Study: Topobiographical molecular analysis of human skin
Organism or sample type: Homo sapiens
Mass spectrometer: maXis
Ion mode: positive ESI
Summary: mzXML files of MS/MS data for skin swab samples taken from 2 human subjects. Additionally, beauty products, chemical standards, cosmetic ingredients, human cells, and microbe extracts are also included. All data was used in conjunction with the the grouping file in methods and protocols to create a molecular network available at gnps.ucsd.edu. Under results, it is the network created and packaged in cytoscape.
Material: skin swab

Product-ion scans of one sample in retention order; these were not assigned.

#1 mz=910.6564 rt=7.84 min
(117.0870,15)|(151.0944,30)|(173.1550,19)|(231.0580,19)|(235.0218,15)|(281.1479,15)|(289.1109,15)|(332.2552,16)|(361.3268,24)|(369.2542,15)|(377.2474,15)|(378.3445,19)|(383.3169,39)|(384.3145,15)|(422.2146,16)|(441.2701,16)|(458.3140,32)|(463.2656,15)|(465.3202,29)|(469.2909,20)|(475.3444,15)|(485.2499,215)|(486.2565,44)|(487.2502,19)|(487.3000,15)|(524.4095,15)|(553.2639,16)|(563.3829,26)|(570.2036,15)|(581.4340,15)|(598.2614,15)|(905.7115,24)|(906.7033,83)|(907.6942,66)|(908.6951,21)|(910.6505,1000).

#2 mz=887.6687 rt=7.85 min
(107.0850,86)|(115.1101,266)|(117.0892,207)|(131.1076,86)|(151.0667,86)|(168.1016,90)|(173.1529,1000)|(174.1572,121)|(175.1327,273)|(175.1557,98)|(189.1508,98)|(191.1689,94)|(192.1733,90)|(231.1938,887)|(232.1988,156)|(233.1716,160)|(234.1752,86)|(249.2091,156)|(251.1851,121)|(277.9898,102)|(289.2345,461)|(291.2131,203)|(307.2530,105)|(319.2055,94)|(347.2815,117)|(358.1414,86)|(383.3090,199)|(384.3238,90)|(485.2507,504)|(486.2530,176)|(487.2400,141)|(573.3000,94)|(599.1224,121)|(774.4826,90)|(849.5122,90)|(887.6602,289).

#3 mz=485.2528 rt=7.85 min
(127.0755,21)|(128.0568,19)|(135.0778,17)|(137.1328,17)|(142.9355,56)|(155.0983,21)|(160.9563,17)|(163.1126,17)|(179.1502,19)|(181.1195,21)|(182.0921,21)|(195.0586,18)|(195.1221,17)|(210.1192,23)|(211.1435,17)|(227.1216,17)|(233.1843,17)|(243.1495,17)|(254.1371,29)|(257.0709,17)|(292.2428,17)|(310.3658,17)|(339.2906,18)|(347.1166,20)|(381.3011,21)|(383.3135,43)|(403.2919,17)|(406.3825,17)|(443.3941,17)|(446.3253,26)|(449.3624,20)|(451.3350,32)|(482.3672,49)|(483.3670,50)|(485.2501,1000).

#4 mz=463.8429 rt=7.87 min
(115.1106,130)|(117.0902,42)|(173.1527,239)|(174.1549,51)|(185.1332,45)|(214.1537,112)|(231.1918,81)|(233.1685,44)|(243.1733,127)|(269.7197,39)|(272.1981,67)|(301.2138,69)|(330.2288,35)|(330.7367,42)|(340.2024,43)|(347.2812,53)|(362.3242,35)|(383.3116,1000)|(384.3157,228)|(385.3192,58)|(452.8452,122)|(453.3512,109)|(453.8525,65)|(455.3264,263)|(455.8266,178)|(456.3326,104)|(456.8397,45)|(461.3213,43)|(461.3602,34)|(463.8396,152).

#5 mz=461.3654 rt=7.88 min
(115.1104,66)|(151.0949,73)|(173.1518,229)|(174.1543,72)|(185.1318,79)|(214.1527,266)|(231.1923,132)|(233.1807,68)|(241.2003,68)|(243.1751,83)|(271.9763,57)|(272.1949,114)|(289.2336,59)|(295.7985,50)|(298.7340,68)|(301.2189,259)|(327.7612,73)|(361.3302,382)|(362.3308,226)|(363.3416,77)|(378.3546,158)|(379.3625,108)|(383.3124,1000)|(384.3151,158)|(385.3221,57)|(430.2883,55)|(441.3681,83)|(452.8490,295)|(453.3543,349)|(455.3277,194)|(455.8258,152).

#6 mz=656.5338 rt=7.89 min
(117.0901,14)|(132.1043,17)|(132.9970,14)|(133.0843,46)|(177.1112,27)|(195.1198,25)|(216.1243,14)|(221.1415,29)|(233.1688,14)|(265.1631,24)|(269.2715,16)|(294.1493,14)|(301.1328,14)|(309.1880,32)|(313.3056,31)|(314.3104,26)|(339.2022,14)|(353.2137,15)|(357.3376,25)|(358.3445,14)|(359.3275,14)|(387.1743,14)|(415.2490,49)|(416.2724,19)|(463.3917,16)|(468.3595,16)|(485.2487,24)|(485.3577,15)|(559.3459,17)|(612.5355,16)|(639.5016,257)|(640.5065,131)|(641.5170,15)|(653.4353,16)|(654.4428,18)|(656.5302,1000).

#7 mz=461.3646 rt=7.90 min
(115.1108,252)|(117.0904,154)|(151.0929,120)|(161.1280,115)|(173.1524,440)|(185.1310,111)|(203.1660,107)|(214.1540,98)|(231.1923,167)|(243.1739,286)|(249.2043,154)|(269.7173,209)|(289.2292,137)|(298.7350,94)|(326.7085,103)|(361.2371,103)|(361.3302,615)|(362.3333,312)|(378.3570,188)|(379.3609,209)|(383.3105,1000)|(384.3142,197)|(384.4602,98)|(388.2822,98)|(447.2884,111)|(452.8509,910)|(453.3498,453)|(454.3172,103)|(454.8188,145)|(455.3244,731)|(455.8285,539)|(458.2881,94).

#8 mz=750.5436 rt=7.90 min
(115.1118,253)|(117.0892,137)|(173.1518,490)|(174.1543,197)|(175.1389,167)|(185.1371,115)|(214.1551,160)|(231.1922,256)|(233.1702,230)|(241.1953,219)|(243.1796,178)|(269.7190,253)|(270.2172,182)|(272.1944,119)|(289.2407,123)|(291.2177,149)|(298.7364,268)|(301.7230,178)|(328.2633,167)|(330.2411,134)|(339.2461,104)|(347.2771,156)|(348.2810,97)|(426.3015,97)|(443.8442,115)|(463.3602,115)|(502.8846,119)|(706.4152,97)|(729.5524,130)|(743.0437,175)|(743.5607,245)|(744.0435,137)|(746.5848,193)|(748.4946,123)|(748.6306,145)|(750.5422,1000).

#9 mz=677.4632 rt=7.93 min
(101.0597,48)|(112.0838,48)|(125.0976,63)|(129.0712,51)|(190.0349,48)|(192.9402,53)|(291.1969,48)|(298.1110,56)|(311.1661,76)|(324.1869,58)|(337.1008,91)|(338.1046,40)|(365.1314,66)|(367.2205,51)|(608.1195,56)|(637.4606,58)|(673.4662,73)|(674.3265,48)|(674.4878,33)|(674.5795,48)|(675.2927,53)|(675.5010,114)|(677.4602,1000).

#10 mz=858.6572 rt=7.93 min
(117.0912,74)|(133.0815,120)|(134.0676,71)|(202.1357,65)|(205.1430,77)|(222.1456,77)|(231.1969,62)|(256.1473,59)|(262.1579,59)|(331.2506,49)|(333.2597,65)|(339.3192,59)|(345.1229,59)|(345.2448,80)|(349.1346,68)|(351.1659,59)|(365.1352,56)|(369.2884,59)|(386.7752,65)|(415.2696,62)|(429.0766,71)|(529.2820,68)|(581.3474,62)|(666.0964,74)|(757.5070,59)|(822.5090,62)|(841.6293,102)|(842.6104,52)|(855.5723,93)|(858.6536,1000).

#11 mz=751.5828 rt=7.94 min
(115.1116,266)|(117.0902,639)|(141.0508,139)|(173.1532,1000)|(183.1049,146)|(231.1930,279)|(233.1815,165)|(247.1777,139)|(269.7022,158)|(283.2619,228)|(289.2442,146)|(301.2154,146)|(324.1869,152)|(365.1281,234)|(437.3362,146)|(529.2814,165)|(617.4527,222)|(733.4791,146)|(744.0623,190)|(747.6948,152)|(749.3942,481)|(749.4465,196)|(749.5224,399)|(749.5436,272).

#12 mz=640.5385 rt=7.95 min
(98.0721,64)|(115.1140,64)|(133.0867,144)|(141.1129,187)|(141.1666,114)|(177.1124,221)|(195.0614,64)|(199.1197,74)|(221.1394,67)|(235.1620,70)|(311.1860,70)|(313.3083,64)|(326.2019,64)|(347.2315,64)|(357.3357,154)|(358.3369,120)|(367.2054,74)|(385.2636,67)|(395.2078,70)|(415.2535,100)|(427.3488,67)|(488.2835,67)|(500.2707,77)|(513.4030,74)|(515.3890,117)|(517.4066,74)|(546.4653,64)|(559.4139,97)|(563.2129,64)|(573.4424,74)|(595.4748,227)|(626.4503,67)|(628.9708,74)|(637.4727,110)|(638.4025,110)|(640.5330,1000).

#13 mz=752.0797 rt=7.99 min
(115.1119,73)|(117.0913,79)|(118.0936,61)|(173.1531,151)|(174.1502,51)|(175.1319,62)|(214.1559,32)|(231.1910,59)|(233.1706,55)|(234.1704,32)|(269.7155,35)|(365.1338,69)|(482.3576,55)|(529.2738,41)|(597.7314,35)|(743.0498,80)|(744.9090,34)|(749.4042,56)|(749.5133,45)|(750.4035,58)|(750.4655,32)|(750.5482,52)|(752.0729,1000).

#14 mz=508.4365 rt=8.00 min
(111.1155,48)|(133.0854,661)|(135.1032,41)|(139.1072,39)|(151.0935,46)|(156.1854,30)|(169.1936,56)|(177.1106,289)|(178.1152,66)|(183.2054,29)|(195.1174,48)|(221.1353,89)|(225.2564,151)|(226.2598,40)|(239.1464,161)|(260.1370,29)|(265.1674,38)|(269.2857,98)|(270.2846,37)|(283.1743,524)|(284.1753,77)|(285.1775,39)|(301.1879,34)|(311.2926,65)|(313.3088,295)|(314.3105,70)|(357.3314,81)|(419.3739,55)|(420.3769,43)|(427.3376,1000)|(428.3417,255)|(429.3402,52)|(463.4005,608)|(464.4015,171)|(465.4018,39)|(506.8647,30).

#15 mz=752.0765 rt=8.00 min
(108.0872,30)|(115.1095,126)|(117.0907,110)|(159.1354,46)|(173.1528,210)|(174.1446,39)|(175.1300,45)|(203.1659,31)|(231.1937,65)|(233.1737,42)|(234.1782,30)|(269.7125,31)|(311.2180,31)|(328.7528,33)|(341.1969,30)|(401.7243,31)|(480.4049,32)|(529.2721,35)|(661.4302,30)|(743.0569,71)|(743.5698,44)|(744.0457,39)|(748.4987,58)|(749.4006,49)|(749.5026,55)|(750.4080,50)|(750.4882,36)|(752.0727,1000).

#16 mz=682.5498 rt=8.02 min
(97.0685,55)|(111.0673,46)|(111.1155,69)|(117.0890,44)|(123.1108,37)|(133.0840,103)|(135.1170,50)|(137.0955,37)|(141.1193,43)|(162.0984,39)|(177.1084,77)|(219.1245,71)|(257.2430,37)|(263.1502,37)|(265.1585,50)|(298.7430,39)|(308.2119,37)|(309.2809,37)|(320.1828,41)|(331.1868,39)|(338.1093,53)|(339.3239,114)|(340.3244,53)|(366.1430,62)|(371.2370,55)|(383.3513,77)|(415.2548,52)|(593.0302,44)|(601.2017,41)|(603.4588,59)|(621.4668,39)|(663.4531,44)|(665.5205,381)|(666.5280,242)|(667.5201,57)|(682.5443,1000).

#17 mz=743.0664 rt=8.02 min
(115.1096,195)|(115.1416,83)|(117.0900,125)|(163.9083,76)|(173.1515,581)|(175.1292,92)|(231.1941,360)|(232.2035,116)|(233.1776,109)|(291.2110,135)|(298.7381,129)|(308.2468,89)|(309.2704,76)|(327.7568,109)|(328.2620,106)|(336.7603,129)|(347.2844,182)|(356.7778,122)|(363.2802,79)|(371.2379,99)|(397.3152,99)|(398.3336,99)|(414.8096,79)|(444.3365,76)|(445.3205,79)|(473.8637,89)|(503.3687,109)|(522.8792,79)|(523.2716,79)|(568.9363,79)|(647.4644,125)|(649.4894,96)|(727.4861,96)|(734.5563,116)|(740.5423,158)|(743.0580,1000).

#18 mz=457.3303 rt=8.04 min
(119.0875,28)|(121.0656,27)|(125.0042,33)|(137.0941,26)|(151.1154,24)|(185.1281,26)|(204.9408,26)|(227.1787,28)|(231.0155,24)|(300.2844,26)|(311.2875,24)|(327.2871,35)|(332.2949,24)|(361.3312,35)|(397.3207,23)|(414.2815,29)|(424.3289,26)|(455.3306,24)|(457.3268,1000).

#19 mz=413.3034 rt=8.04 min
(107.0828,52)|(121.1028,55)|(125.0597,74)|(142.9366,60)|(159.1008,77)|(169.0308,52)|(177.0991,52)|(393.3640,63)|(411.3088,159)|(411.3553,58)|(413.3011,1000).

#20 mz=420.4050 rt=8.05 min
(97.1018,56)|(99.1144,45)|(100.1225,43)|(107.0671,43)|(111.1165,128)|(112.1174,45)|(117.0895,52)|(127.1468,49)|(133.0843,514)|(134.0900,87)|(141.1621,128)|(149.0224,54)|(151.0948,341)|(161.1329,63)|(167.1774,61)|(169.1927,74)|(177.1108,448)|(178.1134,150)|(186.1304,47)|(195.1211,1000)|(196.1233,92)|(217.9313,52)|(225.2570,110)|(269.2837,52)|(313.3104,78)|(314.3057,139)|(337.1062,47)|(353.3086,61)|(357.3301,61)|(359.2084,58)|(375.3449,318)|(376.3486,103)|(377.3435,61)|(386.3100,45)|(401.3616,58)|(420.4006,323).

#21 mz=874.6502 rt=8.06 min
(97.1018,48)|(101.0576,51)|(133.0887,56)|(157.1202,66)|(158.9147,48)|(164.1171,48)|(173.1500,91)|(177.1070,51)|(231.1920,56)|(233.1630,48)|(254.0514,51)|(289.2354,46)|(310.2833,48)|(311.2924,998)|(312.2959,284)|(313.3004,53)|(331.1651,71)|(394.3781,48)|(397.3272,135)|(398.3300,122)|(498.3692,33)|(573.3041,36)|(585.2385,48)|(595.3301,48)|(700.2614,48)|(774.5927,56)|(788.0414,48)|(833.5998,71)|(854.5780,51)|(857.6156,84)|(858.8086,53)|(859.6425,33)|(860.5749,56)|(872.5403,46)|(874.6448,1000).

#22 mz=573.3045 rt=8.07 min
(139.0064,89)|(142.9421,81)|(200.1084,81)|(209.1519,81)|(237.0651,125)|(239.9390,81)|(243.1742,105)|(265.2799,77)|(283.2652,81)|(333.2184,85)|(353.2986,101)|(397.2933,81)|(449.3814,85)|(469.3405,85)|(470.3445,57)|(493.4165,73)|(494.4412,287)|(495.4449,239)|(496.4449,93)|(511.9801,97)|(527.9926,85)|(528.9749,101)|(530.4944,109)|(553.4544,65)|(556.4575,53)|(561.5247,85)|(570.4833,77)|(571.4169,134)|(573.3034,1000).

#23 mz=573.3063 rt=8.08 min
(118.9682,62)|(121.0985,68)|(133.0795,59)|(142.9373,210)|(178.1219,74)|(193.0424,59)|(220.8969,68)|(273.2138,68)|(311.2984,43)|(313.2164,59)|(320.2968,62)|(341.8141,65)|(381.2934,114)|(405.2964,52)|(409.2629,65)|(449.3876,68)|(453.3590,80)|(493.3403,59)|(493.4061,71)|(494.4397,500)|(495.4433,86)|(510.4789,65)|(526.3265,62)|(537.0032,65)|(537.5055,77)|(537.9896,80)|(539.5079,62)|(545.4536,62)|(556.4471,62)|(557.4657,62)|(571.3808,56)|(573.3011,1000).

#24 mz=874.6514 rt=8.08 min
(115.1118,109)|(129.1029,76)|(161.1304,66)|(173.1553,66)|(175.1282,70)|(227.1952,56)|(289.2392,76)|(311.2933,192)|(312.3029,73)|(338.3201,73)|(353.3152,66)|(370.7838,73)|(398.3370,60)|(449.3420,70)|(460.3237,89)|(471.3623,43)|(529.3687,79)|(544.3583,63)|(545.3097,63)|(573.2944,50)|(638.8820,66)|(667.2002,63)|(688.4114,70)|(774.6068,50)|(791.5535,56)|(833.5662,53)|(858.5690,76)|(871.5101,53)|(872.5817,56)|(872.6372,56)|(873.1487,76)|(874.6428,1000).

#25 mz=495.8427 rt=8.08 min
(115.1100,200)|(117.0911,58)|(173.1529,298)|(185.1324,129)|(214.1544,237)|(231.1953,64)|(233.1688,86)|(243.1775,212)|(272.1950,140)|(272.6978,58)|(301.2197,168)|(301.7208,69)|(330.2495,76)|(347.2733,83)|(359.2513,59)|(369.2600,67)|(429.2754,87)|(447.2948,70)|(484.3482,647)|(484.4774,61)|(484.8483,537)|(485.3499,214)|(492.8626,924)|(493.3593,625)|(493.8656,373)|(495.8388,1000).

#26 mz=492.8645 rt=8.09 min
(115.1109,252)|(117.0907,115)|(173.1528,520)|(174.1557,62)|(175.1323,108)|(185.1325,94)|(214.1551,261)|(231.1946,201)|(232.1964,40)|(233.1734,93)|(243.1740,152)|(269.7155,83)|(270.2232,58)|(272.1944,163)|(289.2357,133)|(298.7399,101)|(301.2177,88)|(327.7582,40)|(330.2384,71)|(347.2776,50)|(481.8687,541)|(482.3710,292)|(482.8749,109)|(483.3715,41)|(484.3479,519)|(484.8487,303)|(485.3487,88)|(485.8539,41)|(490.3820,146)|(490.8847,151)|(492.8607,1000).

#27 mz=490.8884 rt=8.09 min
(115.1111,250)|(117.0902,159)|(173.1519,634)|(174.1572,67)|(175.1321,104)|(185.1341,77)|(193.1404,65)|(214.1540,178)|(231.1940,203)|(232.1981,54)|(233.1748,67)|(241.1988,162)|(243.1757,236)|(269.7186,148)|(270.2201,63)|(272.1949,173)|(272.6973,66)|(273.1668,61)|(298.7357,100)|(299.2438,74)|(301.2166,82)|(347.2760,83)|(473.3602,61)|(481.8718,1000)|(482.3711,596)|(482.8732,147)|(484.3488,855)|(484.8466,362)|(485.3492,107)|(490.8847,160).

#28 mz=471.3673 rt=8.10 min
(91.0533,61)|(97.0686,68)|(115.1111,119)|(116.1144,61)|(117.0894,505)|(155.0834,71)|(156.0306,61)|(157.0954,61)|(173.1151,74)|(173.1511,338)|(175.1329,267)|(176.1331,125)|(177.1150,68)|(177.1335,74)|(189.1689,68)|(207.1756,64)|(211.1521,64)|(213.9405,77)|(217.1249,77)|(218.0781,61)|(225.8891,77)|(226.2149,61)|(231.1969,90)|(233.1773,264)|(251.1854,74)|(279.6961,100)|(291.2150,61)|(309.2160,48)|(349.2506,51)|(425.3196,138)|(426.3482,61)|(453.3671,55)|(468.3535,55)|(469.1184,74)|(469.3311,58)|(471.3623,1000).

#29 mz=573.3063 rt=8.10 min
(95.0867,69)|(141.0910,69)|(142.9419,59)|(216.1037,82)|(221.0713,66)|(251.1854,69)|(273.1743,72)|(283.1801,82)|(287.2544,69)|(299.2921,56)|(318.2434,66)|(337.2787,62)|(355.2761,62)|(369.7852,62)|(405.2827,66)|(418.2732,69)|(449.3377,66)|(453.3571,49)|(458.2742,72)|(469.3472,141)|(489.3407,66)|(493.3475,72)|(493.4008,167)|(494.4353,315)|(495.4116,69)|(495.4433,351)|(519.9964,66)|(528.9799,92)|(537.3856,72)|(538.0056,75)|(553.4133,69)|(556.4937,115)|(557.4992,85)|(563.8788,72)|(571.3995,62)|(573.3041,1000).

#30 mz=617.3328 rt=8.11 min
(81.9604,36)|(142.9358,57)|(149.1180,35)|(178.9959,35)|(197.0574,33)|(199.0916,40)|(223.1365,33)|(233.1722,35)|(249.1835,47)|(250.1970,40)|(269.2421,52)|(285.1321,38)|(305.2523,38)|(311.0492,33)|(318.1796,38)|(337.1038,40)|(343.9826,40)|(377.2279,43)|(399.0986,33)|(424.7634,38)|(454.3754,40)|(484.3637,35)|(493.4194,40)|(497.3776,97)|(498.3836,36)|(513.2272,40)|(537.3726,33)|(538.4678,157)|(539.4649,52)|(556.1247,33)|(575.3947,36)|(614.3652,35)|(614.4227,59)|(615.4240,45)|(615.4633,52)|(617.3287,1000).
